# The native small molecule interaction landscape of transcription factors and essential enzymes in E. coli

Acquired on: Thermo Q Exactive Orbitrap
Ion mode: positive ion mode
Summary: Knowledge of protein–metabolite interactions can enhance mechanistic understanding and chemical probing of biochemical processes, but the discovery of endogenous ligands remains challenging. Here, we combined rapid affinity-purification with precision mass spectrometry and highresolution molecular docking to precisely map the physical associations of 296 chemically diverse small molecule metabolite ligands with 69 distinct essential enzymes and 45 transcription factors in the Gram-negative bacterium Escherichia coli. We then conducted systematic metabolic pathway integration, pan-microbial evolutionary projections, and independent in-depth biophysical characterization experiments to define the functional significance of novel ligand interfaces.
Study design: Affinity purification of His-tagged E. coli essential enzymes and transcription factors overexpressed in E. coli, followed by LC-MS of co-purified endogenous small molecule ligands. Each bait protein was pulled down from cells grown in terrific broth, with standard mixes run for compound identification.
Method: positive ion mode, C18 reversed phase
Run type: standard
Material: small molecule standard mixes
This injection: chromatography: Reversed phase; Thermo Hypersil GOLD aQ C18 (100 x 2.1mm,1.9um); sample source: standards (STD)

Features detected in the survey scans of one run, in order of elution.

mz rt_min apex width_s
519.241 0.22 6.0e4 23
295.921 0.22 5.7e4 24
204.889 0.22 4.9e4 20
290.889 0.22 4.7e4 25
408.825 0.22 4.4e4 19
234.899 0.22 4.1e4 18
411.849 0.22 4.1e4 21
425.865 0.22 4.1e4 23
222.459 0.22 4.0e4 15
332.842 0.22 3.7e4 14
229.449 0.22 3.7e4 23
440.822 0.22 3.4e4 19
304.901 0.22 3.2e4 23
306.841 0.22 3.2e4 14
225.927 0.22 3.2e4 21
214.874 0.22 2.8e4 18
316.845 0.22 2.7e4 13
218.995 0.22 2.6e4 21
178.985 0.22 2.4e4 15
221.884 0.22 2.4e4 17
177.967 0.22 2.4e4 20
203.000 0.24 3.6e4 20
469.775 0.24 3.5e4 16
316.856 0.24 3.2e4 18
341.842 0.24 2.4e4 24
189.978 0.27 1.2e5 25
284.894 0.27 1.1e5 25
388.886 0.27 5.3e4 25
384.819 0.27 3.3e4 20
256.888 0.27 2.5e4 21
422.841 0.27 2.1e4 10
197.961 0.27 2.1e4 11
274.878 0.27 1.7e4 13
268.934 0.31 7.6e4 25
214.931 0.31 7.1e4 31
397.881 0.31 2.4e4 20
371.228 0.31 1.8e4 12
184.969 0.33 3.0e4 15
362.871 0.33 2.8e4 25
322.886 0.33 2.1e4 12
